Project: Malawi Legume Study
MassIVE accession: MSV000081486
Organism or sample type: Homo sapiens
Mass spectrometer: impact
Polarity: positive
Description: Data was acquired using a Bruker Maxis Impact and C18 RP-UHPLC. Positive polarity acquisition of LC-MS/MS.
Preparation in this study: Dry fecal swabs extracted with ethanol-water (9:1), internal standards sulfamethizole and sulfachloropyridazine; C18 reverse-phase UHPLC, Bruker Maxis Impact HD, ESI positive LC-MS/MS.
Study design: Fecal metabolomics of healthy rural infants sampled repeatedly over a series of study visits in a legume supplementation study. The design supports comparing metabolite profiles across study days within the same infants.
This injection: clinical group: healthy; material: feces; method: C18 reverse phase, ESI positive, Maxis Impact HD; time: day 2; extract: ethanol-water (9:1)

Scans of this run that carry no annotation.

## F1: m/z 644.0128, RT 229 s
120.0792 / 49
129.0720 / 84
149.0583 / 71
177.0541 / 60
297.0994 / 49
299.2413 / 60
302.0911 / 67
322.8804 / 49
334.0950 / 116
334.9150 / 66
337.2531 / 90
355.0762 / 52
363.9195 / 60
365.0941 / 49
380.2993 / 54
383.9623 / 75
408.1197 / 71
411.0737 / 90
449.0708 / 62
457.1095 / 79
460.0902 / 60
462.1145 / 54
476.1506 / 60
500.2230 / 58
512.6223 / 73
518.0833 / 56
520.2428 / 58
525.5035 / 51
529.1266 / 54
529.2751 / 52
530.4310 / 77
536.9543 / 51
591.0925 / 60
640.8138 / 66
641.2593 / 101
644.0129 / 1000

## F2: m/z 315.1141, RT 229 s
85.0990 / 17
97.0548 / 21
105.0328 / 142
106.0372 / 16
148.0635 / 15
148.8616 / 16
148.9919 / 24
149.0595 / 1000
150.0637 / 159
151.0644 / 35
170.9966 / 17
177.0145 / 19
183.0656 / 15
185.1124 / 17
185.9532 / 18
185.9829 / 14
193.0614 / 17
199.1236 / 25
209.0638 / 21
210.0818 / 35
214.9514 / 15
225.1128 / 21
228.9998 / 21
240.0866 / 16
255.1200 / 35
257.1171 / 17
270.1260 / 19
276.0629 / 20
281.1700 / 19
291.1005 / 29
295.1215 / 23
297.1390 / 17
299.1362 / 66
300.1086 / 18
302.1451 / 17
311.0715 / 16

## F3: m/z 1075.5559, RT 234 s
119.0895 / 88
129.9253 / 85
135.0423 / 82
141.0172 / 258
159.0285 / 106
165.1264 / 82
169.0543 / 88
177.0393 / 123
191.1843 / 103
202.9982 / 111
215.1790 / 182
217.1767 / 88
225.1666 / 111
233.0633 / 114
243.2056 / 106
255.2116 / 100
305.0826 / 82
325.1020 / 82
339.0983 / 150
405.3450 / 97
423.3645 / 1000
424.3658 / 531
425.3600 / 158
441.3777 / 161
511.2646 / 111
513.3028 / 88
557.5062 / 94
581.3644 / 103
597.3555 / 94
599.3904 / 147
728.2194 / 109
767.4618 / 129
773.7707 / 88
828.9619 / 111
1019.5150 / 120
1054.8700 / 97

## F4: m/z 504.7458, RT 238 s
124.9908 / 78
133.1054 / 37
136.0767 / 38
150.0133 / 38
163.1429 / 38
194.0907 / 37
200.9996 / 39
213.1669 / 42
216.1879 / 68
229.1938 / 44
233.0284 / 44
261.0271 / 73
278.9984 / 52
279.0376 / 266
334.9483 / 43
335.0281 / 281
335.2343 / 37
336.0233 / 91
337.0957 / 47
347.2097 / 50
353.0467 / 73
355.2554 / 97
400.2575 / 42
408.3159 / 87
446.1697 / 40
484.2472 / 39
484.9865 / 39
485.4660 / 64
490.3576 / 53
491.0291 / 53
493.2370 / 1000
493.7435 / 423
494.2391 / 141
494.7390 / 74
495.7378 / 55
502.3029 / 45

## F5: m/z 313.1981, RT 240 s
78.0386 / 35
85.0282 / 28
105.0346 / 59
136.0185 / 41
148.8914 / 35
149.0255 / 39
149.0595 / 1000
150.0588 / 86
150.9725 / 28
167.0421 / 41
181.0715 / 28
189.1266 / 27
191.0824 / 37
205.0414 / 38
206.0394 / 46
206.8650 / 61
207.1297 / 42
223.0897 / 23
227.0577 / 32
231.0878 / 49
244.0759 / 28
247.9097 / 28
253.0457 / 23
256.0378 / 30
261.1362 / 31
263.1006 / 27
271.1513 / 87
295.1197 / 37
295.2271 / 30
304.1137 / 24
307.0000 / 34
308.2061 / 24
311.1535 / 52
311.2904 / 32
313.1971 / 310

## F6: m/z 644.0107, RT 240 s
100.9471 / 60
140.0685 / 55
145.0288 / 126
163.0582 / 55
169.1121 / 53
187.1457 / 64
197.1354 / 55
210.0405 / 69
225.1695 / 55
237.7988 / 124
246.9817 / 62
253.9866 / 69
273.1227 / 67
323.9679 / 71
329.1210 / 64
332.1022 / 85
355.2609 / 101
357.1252 / 60
366.1369 / 69
389.8991 / 64
398.2499 / 62
428.2458 / 64
429.2429 / 57
459.0722 / 55
469.1629 / 64
479.7200 / 73
480.1436 / 89
484.1263 / 57
485.1114 / 94
526.2640 / 99
537.1747 / 55
541.0876 / 60
623.3366 / 62
641.7744 / 83
642.3289 / 60
644.0146 / 1000

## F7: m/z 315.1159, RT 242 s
77.0387 / 22
79.0492 / 24
97.0621 / 22
105.0335 / 130
108.0313 / 13
116.9867 / 20
121.1042 / 18
133.0241 / 15
149.0593 / 1000
150.0401 / 27
150.0617 / 157
160.0023 / 19
168.0317 / 13
176.9422 / 18
188.9323 / 18
217.0750 / 22
222.0302 / 19
227.0605 / 13
236.0522 / 14
240.1183 / 19
243.0909 / 27
251.0023 / 22
252.9983 / 16
254.0989 / 14
265.2225 / 15
271.0257 / 20
274.0734 / 15
275.0465 / 16
286.0276 / 14
291.0260 / 20
294.1463 / 23
303.1313 / 28
304.1479 / 22

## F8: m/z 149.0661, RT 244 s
105.0328 / 1000
106.0369 / 161
126.0164 / 154
130.0224 / 134
134.0405 / 201

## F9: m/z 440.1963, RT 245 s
85.0657 / 34
99.0445 / 35
117.0329 / 48
130.0491 / 40
140.0674 / 34
145.0301 / 174
146.0300 / 40
149.0603 / 35
177.0537 / 1000
178.0562 / 197
186.0321 / 37
234.0321 / 35
238.9961 / 54
239.0439 / 34
248.1406 / 34
254.9280 / 34
265.0807 / 52
265.1478 / 34
291.1333 / 91
293.0779 / 54
294.0251 / 51
299.1572 / 35
307.0924 / 51
308.0479 / 35
309.0612 / 35
315.1349 / 47
325.1081 / 204
326.1137 / 35
331.2116 / 44
337.1986 / 69
379.1994 / 51
387.2625 / 40
391.0127 / 40
413.2060 / 52
420.2249 / 44
438.3183 / 67

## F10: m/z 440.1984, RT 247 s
117.0337 / 181
118.0376 / 70
145.0319 / 265
146.0329 / 102
149.0630 / 114
157.1027 / 61
163.9804 / 76
177.0556 / 1000
178.0306 / 67
178.0528 / 117
181.0505 / 70
186.0828 / 64
195.0322 / 70
197.0062 / 131
242.1122 / 67
244.0494 / 64
266.1532 / 70
290.2137 / 67
291.0366 / 76
291.1342 / 67
292.0732 / 96
299.1504 / 114
302.9569 / 82
307.1012 / 73
308.0648 / 204
323.0717 / 64
325.1050 / 76
331.1424 / 70
351.0867 / 67
368.3107 / 87
392.9084 / 70
401.2767 / 96
403.9626 / 93
418.0932 / 67
419.1462 / 90
438.2388 / 85

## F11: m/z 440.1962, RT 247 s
118.0405 / 36
120.0783 / 27
124.0822 / 37
137.0537 / 33
137.0815 / 27
145.0308 / 105
146.0326 / 36
148.8977 / 31
149.0587 / 77
160.1180 / 26
163.0460 / 50
170.1063 / 26
172.9492 / 29
177.0547 / 1000
178.0591 / 67
186.0954 / 27
204.1075 / 33
242.0475 / 26
246.9197 / 26
265.0866 / 34
265.1543 / 64
285.0902 / 35
293.0793 / 30
306.1151 / 30
307.0907 / 57
308.0643 / 96
309.0681 / 95
311.1166 / 46
351.0805 / 52
352.6688 / 27
382.0375 / 27
393.9471 / 37
401.2997 / 35
410.0865 / 27
422.2412 / 27
438.2343 / 50

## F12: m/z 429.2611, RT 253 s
86.0956 / 35
139.1090 / 29
156.0776 / 33
165.0938 / 28
165.1308 / 26
167.0829 / 24
193.1468 / 25
196.0408 / 34
197.1183 / 34
210.0865 / 24
214.9814 / 26
224.1479 / 26
224.9786 / 34
232.0730 / 20
242.9486 / 22
249.1337 / 25
269.0913 / 31
283.1985 / 20
289.9432 / 40
295.1225 / 36
311.2302 / 28
312.9299 / 33
313.1301 / 22
325.1562 / 30
357.9835 / 33
364.1285 / 25
367.2898 / 25
372.0887 / 22
373.2012 / 20
380.6819 / 42
382.2245 / 22
390.0497 / 21
427.1878 / 30
427.2382 / 65
427.3033 / 21
429.2650 / 1000

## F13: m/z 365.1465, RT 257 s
119.0832 / 524
135.0532 / 476
140.0677 / 1000
169.0110 / 429
192.9877 / 452
201.0446 / 500
205.0189 / 786
207.0318 / 690
232.0652 / 595
242.9906 / 405
243.0848 / 429
264.0916 / 381
270.0297 / 690
274.9836 / 500
275.1115 / 762
297.2076 / 715
319.2123 / 595
363.2191 / 810
363.2733 / 595

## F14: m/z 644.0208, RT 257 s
145.0283 / 60
177.0508 / 89
184.9926 / 67
191.1577 / 79
211.0371 / 62
213.0102 / 62
213.1656 / 60
217.0543 / 65
254.9240 / 72
257.2025 / 60
267.1885 / 67
282.2545 / 72
306.1931 / 92
315.1251 / 60
333.1483 / 67
345.1553 / 87
348.0898 / 69
355.0372 / 60
362.0945 / 69
405.1074 / 67
445.0673 / 79
447.9271 / 89
449.1041 / 84
483.2644 / 72
516.5015 / 65
517.1693 / 107
518.7560 / 74
520.2043 / 65
524.1084 / 67
546.7396 / 79
583.3660 / 79
602.0369 / 72
619.4387 / 72
627.2817 / 65
642.3286 / 82
644.0145 / 1000

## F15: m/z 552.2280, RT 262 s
135.1206 / 95
155.0898 / 75
186.0715 / 77
199.1012 / 77
231.0262 / 63
270.1363 / 63
282.2044 / 75
319.0533 / 66
331.1587 / 77
337.1006 / 167
338.0984 / 63
339.2712 / 104
345.2701 / 86
357.1647 / 77
381.1163 / 104
395.2353 / 172
413.2430 / 242
414.2386 / 127
427.2719 / 63
430.2210 / 61
431.2431 / 143
492.1288 / 72
493.1915 / 258
494.1904 / 129
495.2203 / 68
497.3767 / 66
500.3423 / 104
504.0506 / 109
511.1989 / 267
512.2216 / 104
529.2118 / 1000
530.1898 / 91
530.2328 / 256
531.2126 / 127
536.3312 / 68
549.2806 / 84

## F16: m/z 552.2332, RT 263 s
123.1140 / 68
133.0826 / 65
161.0005 / 54
163.1505 / 57
167.1065 / 54
186.0747 / 63
246.7989 / 74
249.2329 / 72
259.0987 / 63
275.0497 / 61
303.1283 / 59
349.0350 / 54
359.1901 / 72
379.1346 / 74
395.2318 / 116
395.2874 / 61
396.2410 / 57
397.2780 / 128
399.4557 / 55
413.2386 / 351
414.2466 / 92
431.2444 / 207
432.2487 / 92
462.6605 / 54
471.7147 / 57
493.2045 / 122
495.9976 / 59
511.2100 / 274
512.2112 / 67
512.2542 / 55
529.2121 / 1000
530.2204 / 237
531.1995 / 61
531.2413 / 85
548.2410 / 61
550.3766 / 105

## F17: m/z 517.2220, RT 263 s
89.0599 / 58
95.0473 / 78
123.1207 / 104
135.1163 / 71
138.0623 / 62
142.9406 / 1000
148.0516 / 156
150.9811 / 75
155.1046 / 94
156.0442 / 58
160.9444 / 52
173.0781 / 65
189.9598 / 68
197.0611 / 97
222.0116 / 52
244.1394 / 71
257.0643 / 71
280.1374 / 65
306.1491 / 52
329.0313 / 58
337.1836 / 88
349.2042 / 65
351.2456 / 94
357.2786 / 62
369.3200 / 52
372.1663 / 52
383.8769 / 91
417.3192 / 117
419.2571 / 55
472.8532 / 88
475.3621 / 65
477.8260 / 81
485.0847 / 62
496.2327 / 81
515.3074 / 78
517.2193 / 328

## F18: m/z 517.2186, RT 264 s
80.9474 / 68
129.0668 / 121
142.9394 / 1000
157.0884 / 96
160.9483 / 73
166.0512 / 85
177.0407 / 79
197.0819 / 76
278.0830 / 73
278.8955 / 82
287.9403 / 73
288.9173 / 96
291.0903 / 73
302.8570 / 71
303.1257 / 82
307.0813 / 104
326.0431 / 121
326.7979 / 107
351.4173 / 85
357.0237 / 71
358.1370 / 85
367.2258 / 71
399.0863 / 107
417.0833 / 79
423.6694 / 73
452.8475 / 85
459.0120 / 76
479.2799 / 90
480.8432 / 107
491.1297 / 73
494.0008 / 88
499.2187 / 93
503.3543 / 79
508.7485 / 96
515.2655 / 203
517.2245 / 585

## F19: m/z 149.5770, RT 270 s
79.0340 / 208
105.0329 / 1000
127.9869 / 292
132.0375 / 271
132.1034 / 292

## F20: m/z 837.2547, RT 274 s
121.0977 / 95
146.9851 / 86
166.0841 / 71
177.0536 / 102
218.9659 / 86
284.2539 / 98
306.9279 / 98
349.3001 / 77
350.8602 / 80
355.2620 / 243
373.0072 / 77
373.2744 / 305
408.0590 / 77
420.0619 / 92
426.3400 / 129
431.1826 / 80
431.2782 / 720
432.2743 / 86
435.2081 / 74
443.9787 / 74
552.5756 / 98
609.6597 / 74
617.2542 / 86
620.1331 / 98
633.1851 / 74
637.2823 / 77
657.2570 / 89
667.0056 / 83
707.1584 / 77
719.1103 / 80
723.8336 / 77
783.3564 / 74
817.5842 / 83
825.4014 / 92
833.4476 / 141
837.2585 / 1000

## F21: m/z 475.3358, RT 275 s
85.0280 / 404
162.1112 / 481
179.1136 / 404
184.0783 / 385
187.1443 / 558
195.1013 / 461
207.1243 / 538
208.1189 / 442
210.8995 / 346
245.0787 / 577
248.1155 / 635
249.1368 / 519
250.8523 / 481
263.0787 / 346
273.1818 / 404
288.9516 / 500
290.8544 / 461
292.1440 / 365
312.2391 / 538
320.0390 / 404
337.1040 / 461
339.2627 / 385
357.2710 / 481
359.9261 / 385
382.1062 / 346
391.1980 / 423
393.2041 / 481
394.0761 / 346
412.0248 / 538
417.2588 / 385
431.2651 / 1000
433.2611 / 423
442.2473 / 346
444.1513 / 481
453.3670 / 500
458.3304 / 615

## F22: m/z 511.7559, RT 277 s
95.0862 / 28
121.1010 / 33
129.0629 / 27
135.1192 / 57
137.1354 / 31
145.1005 / 34
149.1311 / 33
161.0103 / 28
162.0210 / 27
171.0005 / 71
171.1145 / 35
189.0066 / 53
189.1645 / 29
192.0473 / 43
203.1807 / 34
219.0202 / 44
261.0216 / 61
279.0368 / 121
280.0595 / 81
335.0280 / 75
423.3582 / 29
425.0921 / 67
426.0929 / 43
474.2185 / 36
478.2191 / 28
481.0854 / 148
490.9869 / 36
491.2399 / 122
492.2220 / 36
500.2489 / 1000
500.7458 / 779
501.2511 / 196
501.7610 / 30
502.2443 / 39
503.2705 / 29
511.7513 / 94

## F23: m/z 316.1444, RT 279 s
96.0801 / 20
97.1029 / 22
99.9868 / 29
105.0344 / 118
124.0761 / 16
131.0292 / 26
147.1167 / 21
148.1142 / 17
149.0600 / 1000
149.1852 / 14
150.0540 / 20
151.0719 / 22
158.0296 / 26
179.0114 / 25
180.0539 / 16
180.1012 / 235
181.1114 / 26
185.0449 / 22
187.0010 / 21
197.0779 / 19
204.0403 / 15
213.1690 / 14
214.0190 / 20
214.0749 / 19
222.0487 / 72
224.0560 / 39
240.0581 / 59
242.0685 / 17
258.0706 / 31
269.1181 / 15
272.1049 / 35
276.0176 / 17
283.1116 / 18
303.1698 / 25
304.1857 / 31
314.2097 / 16

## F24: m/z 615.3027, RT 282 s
135.0609 / 88
136.0613 / 102
149.1310 / 122
159.1248 / 80
177.0584 / 131
180.0964 / 88
188.0707 / 128
190.0905 / 108
202.0825 / 480
215.0298 / 82
223.0576 / 91
248.9834 / 82
249.0350 / 91
292.1709 / 85
313.1539 / 1000
314.1510 / 219
317.0169 / 91
321.1692 / 99
325.1528 / 312
336.9122 / 128
413.2397 / 233
419.1208 / 94
424.2107 / 82
432.2440 / 122
452.2053 / 99
490.2217 / 165
492.2116 / 108
493.1895 / 176
494.1936 / 88
495.2018 / 85
511.2054 / 176
513.2510 / 82
529.2164 / 88
551.2236 / 91
577.3904 / 114
595.2422 / 82

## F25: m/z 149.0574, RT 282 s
95.0835 / 56
98.0194 / 71
105.0341 / 199
149.0601 / 1000

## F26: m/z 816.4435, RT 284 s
85.0279 / 40
101.0741 / 30
185.0451 / 51
185.1341 / 24
190.1595 / 27
217.0291 / 46
233.0002 / 31
261.0251 / 40
263.7835 / 27
269.0623 / 170
279.0256 / 36
281.0631 / 172
299.0747 / 169
300.0888 / 48
307.0391 / 24
335.0267 / 56
343.0652 / 186
361.0751 / 1000
362.0414 / 33
362.0779 / 54
377.0420 / 34
379.0844 / 116
395.0323 / 28
418.2059 / 39
427.2223 / 96
427.7212 / 52
428.2175 / 36
441.3677 / 31
481.3662 / 62
482.3776 / 32
587.2703 / 70
631.2852 / 36
686.4291 / 28
792.6392 / 25
810.6370 / 25
816.4426 / 282

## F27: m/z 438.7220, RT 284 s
95.0637 / 25
107.0865 / 39
121.1019 / 47
133.1025 / 43
135.1162 / 47
139.1108 / 36
149.1283 / 28
159.0019 / 34
161.0137 / 25
170.9917 / 39
177.1646 / 32
185.0149 / 32
189.1431 / 42
203.1775 / 44
205.0092 / 31
207.0328 / 140
210.9011 / 29
215.1771 / 32
229.1833 / 29
239.1461 / 27
256.2245 / 28
261.0261 / 76
279.0392 / 281
335.0297 / 261
337.0241 / 36
413.0549 / 55
418.2165 / 101
418.3297 / 44
418.3941 / 33
423.7953 / 26
427.2188 / 1000
427.7191 / 636
428.2185 / 125
428.7277 / 62
429.2124 / 78
438.7273 / 71

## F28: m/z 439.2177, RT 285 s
91.9003 / 41
109.1005 / 62
123.1157 / 39
124.0777 / 42
173.1334 / 39
177.0058 / 126
189.0085 / 66
189.1637 / 39
194.9978 / 47
199.1446 / 57
201.0107 / 46
207.0396 / 71
208.9857 / 41
210.1359 / 42
213.0077 / 43
215.1169 / 49
217.1493 / 42
217.1937 / 56
226.0961 / 46
229.1958 / 43
251.0070 / 46
279.0382 / 235
326.9074 / 43
335.0261 / 128
337.3109 / 41
353.0485 / 71
354.0444 / 43
385.3306 / 45
418.1360 / 43
418.1731 / 50
418.7024 / 43
418.7547 / 69
427.2172 / 1000
427.7174 / 357
428.7228 / 57
429.2142 / 73

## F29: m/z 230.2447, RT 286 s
85.1020 / 63
92.9463 / 75
129.0176 / 44
140.9859 / 47
141.1250 / 44
175.0360 / 59
198.0154 / 56
201.0107 / 47
203.0224 / 73
203.0943 / 75
213.1275 / 61
230.2470 / 1000

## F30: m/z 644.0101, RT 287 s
91.0531 / 82
147.1189 / 82
148.0039 / 126
177.1164 / 177
219.1418 / 82
231.0105 / 88
243.0961 / 99
246.9931 / 95
255.1203 / 78
256.9575 / 92
288.0337 / 82
336.1338 / 95
351.0098 / 82
357.0601 / 92
391.6732 / 82
445.2724 / 116
461.0139 / 133
461.1263 / 78
461.9461 / 95
483.8113 / 129
487.3207 / 139
491.2235 / 78
495.1388 / 92
507.4901 / 85
515.1044 / 119
523.2284 / 78
541.0181 / 92
550.7996 / 88
594.0192 / 95
599.0428 / 105
617.7988 / 105
623.0696 / 82
625.9954 / 99
640.7827 / 99
642.3804 / 146
644.0181 / 1000

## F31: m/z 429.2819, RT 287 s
95.0834 / 90
99.9872 / 100
115.0558 / 80
115.0750 / 77
150.0670 / 58
159.0099 / 80
195.0086 / 106
201.1236 / 58
247.8656 / 109
260.1442 / 106
267.1286 / 84
278.1118 / 51
290.0378 / 74
294.9099 / 80
303.1223 / 77
321.0442 / 96
339.0568 / 61
341.2349 / 116
354.2017 / 113
361.1227 / 58
361.9957 / 51
367.2689 / 51
367.8690 / 51
369.0704 / 77
385.1739 / 68
405.0057 / 64
413.3249 / 64
414.3145 / 64
427.1042 / 135
429.2812 / 1000

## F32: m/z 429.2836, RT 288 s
105.0368 / 83
118.0020 / 105
133.0669 / 83
133.0969 / 117
139.0004 / 73
139.1048 / 83
151.0759 / 98
169.0369 / 76
193.0363 / 83
203.9833 / 89
245.1949 / 73
248.9616 / 76
255.2204 / 83
272.9563 / 83
296.9657 / 102
305.0573 / 140
309.2039 / 76
319.0484 / 76
326.0860 / 76
335.0181 / 86
346.9354 / 79
352.8233 / 76
362.9102 / 111
367.0875 / 83
377.9798 / 79
381.7326 / 114
383.0354 / 83
393.2933 / 114
393.7650 / 79
405.0584 / 83
407.0603 / 73
408.1529 / 95
409.2961 / 79
413.2769 / 76
420.4897 / 83
429.2839 / 1000

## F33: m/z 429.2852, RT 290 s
86.9759 / 77
108.0884 / 96
113.0967 / 77
133.1012 / 83
147.1186 / 89
156.0862 / 89
158.1086 / 99
172.9425 / 64
181.0862 / 64
187.1505 / 102
189.0587 / 80
193.0773 / 77
205.1086 / 67
211.1387 / 86
216.9053 / 99
245.0781 / 86
254.2044 / 96
260.9713 / 89
263.2317 / 67
265.0918 / 109
273.9662 / 89
312.0114 / 105
316.9759 / 70
325.0575 / 105
331.1714 / 86
333.1765 / 86
340.7025 / 86
367.2896 / 128
373.1980 / 89
390.2347 / 77
402.9032 / 77
409.0281 / 105
413.3144 / 208
414.3071 / 73
427.2852 / 89
429.2818 / 1000

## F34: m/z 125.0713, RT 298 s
84.9451 / 453
84.9594 / 985
102.9711 / 1000
107.0583 / 422
120.9768 / 375

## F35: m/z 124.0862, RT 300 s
114.9581 / 32
124.0877 / 1000

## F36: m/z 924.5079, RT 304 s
122.1104 / 104
127.0373 / 198
145.0526 / 340
163.0582 / 145
175.1521 / 129
177.1616 / 123
201.1662 / 148
211.0972 / 120
217.1931 / 157
219.1728 / 242
299.1407 / 204
391.0832 / 104
401.3209 / 120
405.3549 / 377
406.3617 / 123
423.3629 / 1000
424.3673 / 286
425.3615 / 120
442.3334 / 132
442.3686 / 107
473.9362 / 107
549.4042 / 126
567.3661 / 164
567.4147 / 336
568.4197 / 230
586.4156 / 107
595.5401 / 116
599.3937 / 189
600.3963 / 120
726.4329 / 107
743.4407 / 305
744.4451 / 138
761.4632 / 248
901.1080 / 116
908.1465 / 167
922.0040 / 384

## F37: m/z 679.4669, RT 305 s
97.0632 / 92
172.9574 / 75
194.9866 / 84
209.0944 / 95
210.9616 / 75
233.0481 / 81
248.0897 / 81
264.0168 / 89
285.0055 / 92
319.3922 / 78
335.1932 / 92
337.0775 / 75
337.1124 / 189
338.1041 / 176
349.0263 / 72
354.2958 / 128
365.1355 / 290
366.1532 / 131
369.0800 / 86
449.2946 / 72
500.8930 / 75
503.5939 / 95
520.5214 / 78
530.1406 / 125
536.2150 / 97
538.5287 / 195
539.5260 / 178
542.0642 / 75
561.2645 / 72
590.7706 / 75
612.1334 / 111
618.9792 / 81
639.9853 / 78
650.1166 / 81
677.4177 / 84
679.4609 / 1000

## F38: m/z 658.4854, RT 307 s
99.0813 / 72
115.0840 / 107
117.0657 / 66
117.0915 / 1000
154.9330 / 81
161.0098 / 60
172.0739 / 90
175.1341 / 394
180.2079 / 81
186.2045 / 81
191.1276 / 81
195.1255 / 93
211.0583 / 66
226.1105 / 69
231.1661 / 72
233.1781 / 75
248.9808 / 75
283.2276 / 102
291.2155 / 63
321.0371 / 96
349.2690 / 63
356.8228 / 60
381.8716 / 75
407.2628 / 60
425.3100 / 78
465.3506 / 116
478.2581 / 81
500.4134 / 60
555.2383 / 66
561.2740 / 84
579.3354 / 60
603.6898 / 72
639.1619 / 87
640.2843 / 60
655.0646 / 99
658.4894 / 69

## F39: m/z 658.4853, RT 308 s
80.9518 / 53
115.0758 / 119
117.0905 / 1000
119.0949 / 49
135.0996 / 47
153.0696 / 51
170.0841 / 55
175.0756 / 61
175.1135 / 64
175.1355 / 695
176.1239 / 59
195.0073 / 51
233.1760 / 390
234.1837 / 42
235.1746 / 72
260.0235 / 47
267.0678 / 66
291.2168 / 93
299.2664 / 53
306.9712 / 64
349.1422 / 55
349.2614 / 70
356.2390 / 64
365.1320 / 97
404.0282 / 57
407.3050 / 131
469.8656 / 51
475.2459 / 44
487.3830 / 68
510.1835 / 61
515.2776 / 68
535.1220 / 83
558.8828 / 49
572.9695 / 47
637.4249 / 44
658.4943 / 161

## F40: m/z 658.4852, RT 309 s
99.0826 / 128
103.0994 / 93
117.0899 / 1000
175.1329 / 508
176.1387 / 99
179.0177 / 83
197.0319 / 153
199.0013 / 64
214.1353 / 89
215.1730 / 112
233.1758 / 444
234.1734 / 89
249.1312 / 144
291.2136 / 265
324.8431 / 73
330.0704 / 64
330.9605 / 73
349.2581 / 156
351.1196 / 67
373.1841 / 89
382.0047 / 83
414.5093 / 77
436.8390 / 86
464.2910 / 86
478.7510 / 86
490.9678 / 89
551.2880 / 86
569.2845 / 70
596.2148 / 67
598.3078 / 96
601.2150 / 67
622.0432 / 89
624.2054 / 67
637.0569 / 105
638.0668 / 93
658.4795 / 70
